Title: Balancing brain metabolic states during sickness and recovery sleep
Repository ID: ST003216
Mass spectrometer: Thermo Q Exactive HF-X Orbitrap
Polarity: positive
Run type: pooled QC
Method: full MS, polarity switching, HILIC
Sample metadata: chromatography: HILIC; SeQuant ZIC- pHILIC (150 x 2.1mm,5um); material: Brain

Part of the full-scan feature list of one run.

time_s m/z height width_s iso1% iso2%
465 104.0705 2.4e7 3 - -
465 174.0848 1.0e7 11 - -
466 212.0950 1.8e8 86 8 1
466 160.1333 3.1e7 9 7 -
466 194.0845 9.1e6 29 - -
470 118.0862 7.0e6 11 - -
471 104.0706 2.5e7 3 - -
478 104.0705 3.0e7 20 - -
478 118.0862 9.1e6 33 - -
480 175.1077 2.3e7 9 7 1
480 114.0913 9.5e6 10 - -
482 122.0811 1.1e7 5 - -
484 310.1128 2.7e7 10 11 2
484 292.1023 9.6e6 10 10 1
486 274.0918 1.9e7 10 11 1
486 122.0811 1.2e7 11 3 -
486 332.0947 8.3e6 12 11 2
491 192.0502 7.3e6 24 - -
497 104.0705 2.9e7 18 5 -
498 120.0655 8.0e7 3 - -
499 194.0845 7.1e6 9 - -
501 120.0655 1.6e8 6 5 1
502 126.0218 4.2e7 4 - -
502 102.0549 1.8e7 11 4 -
502 177.0393 7.7e6 12 - -
502 74.0600 7.3e6 10 3 -
504 258.1099 7.3e7 4 - -
504 194.0845 7.0e6 10 - -
506 126.0219 2.2e8 3 - -
506 149.0233 8.3e6 56 - -
508 104.1069 1.4e7 3 - -
509 126.0219 8.1e8 7 0 -
509 143.0485 3.1e7 6 - -
510 167.0485 1.1e7 11 5 8
511 104.1070 5.2e7 4 5 -
511 626.0800 7.9e6 13 21 22
511 258.1203 7.2e6 11 - -
513 251.0365 9.6e7 9 4 9
513 127.0252 1.7e7 11 - -
513 501.0654 8.4e6 12 10 17
513 376.0509 7.4e6 9 - -
514 126.0219 8.3e8 9 0 5
514 143.0485 3.3e7 7 3 6
514 184.0733 2.3e7 10 7 -
514 362.0834 1.6e7 11 7 -
514 124.9999 7.9e6 4 9 -
514 127.0213 6.4e6 11 - -
515 258.1099 2.9e9 8 9 1
515 104.1069 6.1e7 6 4 -
515 284.1062 1.6e7 9 8 -
515 262.1027 1.5e7 8 - -
516 126.0219 6.5e8 4 - -
517 258.1447 1.3e7 10 - -
518 90.0549 2.8e7 3 - -
518 114.0662 1.1e7 4 10 -
520 133.0737 6.1e7 6 - -
520 132.0657 2.3e7 7 - -
521 132.0640 4.3e7 7 - -
521 132.0737 3.6e7 3 - -
523 90.0550 7.1e7 10 3 -
523 132.0881 4.0e7 10 6 -
523 132.0727 3.0e7 8 - -
523 132.0677 8.6e6 13 - -
524 132.0738 6.7e7 9 - -
524 132.0642 6.5e7 7 3 -
524 132.0891 5.5e7 13 4 -
525 263.1460 1.8e8 9 7 -
525 114.0662 2.8e7 10 - -
525 132.0847 9.6e6 7 - -
525 479.1391 7.1e6 6 - -
526 133.0737 7.7e7 8 4 -
526 132.0794 4.8e7 9 - -
526 132.0647 4.7e7 13 5 -
527 132.0890 3.9e7 7 5 -
527 132.0906 1.2e7 6 18 -
528 348.0699 1.9e8 12 11 1
528 132.0652 4.2e7 4 5 -
528 132.0808 1.2e7 9 - -
528 132.0836 8.7e6 13 - -
528 132.0714 7.6e6 14 - -
529 132.0801 4.9e7 12 15 7
529 136.0617 7.7e6 12 - -
529 695.1326 6.7e6 6 28 -
530 132.0820 1.2e7 12 - -
531 132.0891 3.3e7 8 - -
533 129.0658 7.9e7 6 5 -
533 84.0443 1.4e7 3 - -
534 217.1293 8.5e6 8 - -
535 308.0906 4.1e8 10 11 4
535 130.0498 3.6e8 4 - -
535 84.0443 6.7e7 3 - -
535 129.0658 5.3e7 4 7 -
535 179.0483 7.3e6 9 - -
536 332.5613 5.1e7 8 5 -
536 664.1155 4.7e7 10 21 4
536 123.0552 6.2e6 10 8 -
537 333.0631 9.5e6 10 26 -
538 101.0709 1.8e7 6 4 -
539 84.0443 2.0e8 7 5 -
539 148.0602 1.3e8 3 - -
539 148.0794 1.3e8 9 13 1
539 147.0621 1.9e7 8 - -
539 147.0797 1.4e7 11 - -
539 147.0916 1.1e7 10 12 -
540 130.0498 1.0e9 8 0 1
540 131.0531 5.6e7 11 11 -
540 147.0904 1.9e7 11 7 -
540 293.1451 9.2e6 9 12 -
542 84.0443 1.9e8 10 5 -
542 148.0794 1.4e8 9 12 1
543 104.0704 7.1e7 4 - -
543 147.0783 2.5e7 6 13 -
543 147.0804 1.5e7 6 - -
543 86.0599 1.1e7 3 - -
544 130.0498 8.0e8 4 0 -
544 102.0549 3.4e7 8 4 15
544 147.0612 1.2e7 8 17 30
544 190.0708 1.0e7 9 6 -
544 146.0925 9.2e6 8 - -
544 148.0451 6.4e6 7 - -
544 133.0606 6.4e6 8 - -
546 148.0603 1.1e9 7 0 1
546 104.0705 5.5e8 6 8 -
546 86.0599 8.1e7 3 - -
546 87.0440 6.8e7 4 - -
546 149.0636 5.9e7 9 2 -
546 102.0549 3.4e7 8 4 21
546 154.0741 6.6e6 9 - -
547 104.0705 7.2e8 4 6 1
547 146.1176 1.2e7 3 - -
547 490.1759 7.6e6 7 19 -
547 360.1493 7.2e6 9 17 -
548 148.0641 7.0e6 4 - -
549 104.0705 1.1e9 8 0 -
549 86.0599 1.7e8 4 4 -
550 148.0604 4.0e8 4 - -
550 87.0440 1.4e8 7 5 -
550 86.0600 1.3e8 8 5 -
550 105.0739 5.5e7 9 1 -
552 134.0445 7.2e6 6 - -
552 104.0621 6.5e6 8 - -
553 69.0335 1.1e7 7 - -
553 176.1029 1.0e7 8 7 -
554 367.1389 1.6e7 7 10 -
554 184.0523 6.2e6 12 - -
556 184.0733 1.0e9 12 5 1
556 146.1176 7.7e7 11 7 -
556 158.1539 5.0e7 11 9 -
557 134.0447 3.3e8 4 - -
557 216.0631 5.4e7 4 - -
557 262.0504 7.7e6 38 6 -
557 176.0505 6.5e6 6 - -
558 88.0393 7.2e7 3 - -
558 106.0498 5.4e7 4 - -
558 176.0599 9.0e6 10 - -
558 176.0735 6.7e6 9 - -
560 176.0553 1.1e9 10 6 1
560 134.0448 5.1e8 9 4 1
560 158.0448 2.0e8 10 6 1
560 216.0631 8.4e7 7 5 1
560 177.0586 7.4e7 4 15 1
560 281.0977 1.1e7 8 9 -
560 180.0687 1.1e7 8 - -
562 106.0499 8.1e7 7 4 1
562 88.0393 7.5e7 6 3 -
562 309.0926 2.4e7 9 10 3
562 116.0342 1.7e7 11 4 -
562 74.0236 1.3e7 10 3 -
562 76.0393 1.2e7 10 - -
563 198.0373 1.3e7 11 - -
564 227.1138 5.6e7 8 9 -
565 165.0880 1.6e7 11 - -
567 118.0611 2.5e7 8 2 -
569 98.9841 1.3e7 6 - -
570 173.0210 2.3e7 9 3 1
572 158.1540 1.2e7 9 - -
573 176.1030 3.3e7 9 5 1
573 148.0604 8.6e6 17 - -
574 276.1189 2.4e7 9 10 1
574 489.1142 2.0e7 9 15 2
574 325.0429 1.5e7 9 9 -
574 149.0234 8.2e6 6 - -
576 130.0499 1.2e7 10 - -
578 560.0785 2.0e7 9 15 4
581 241.1294 8.6e7 9 11 -
581 110.0713 2.1e7 9 5 -
583 114.0914 1.0e7 40 - -
583 149.0234 8.4e6 74 - -
585 212.0432 4.4e7 8 4 1
586 232.1291 1.8e7 9 9 -
590 428.0363 6.3e7 8 10 2
591 212.0950 1.0e8 197 7 5
591 142.0264 1.8e7 3 - -
592 399.1442 1.6e7 8 14 4
592 349.0541 1.5e7 9 9 1
592 137.0458 1.2e7 8 5 -
592 569.0553 6.3e6 7 14 4
593 490.0730 9.3e6 7 11 2
596 283.0452 1.8e7 9 3 1
597 142.0264 8.1e7 10 0 1
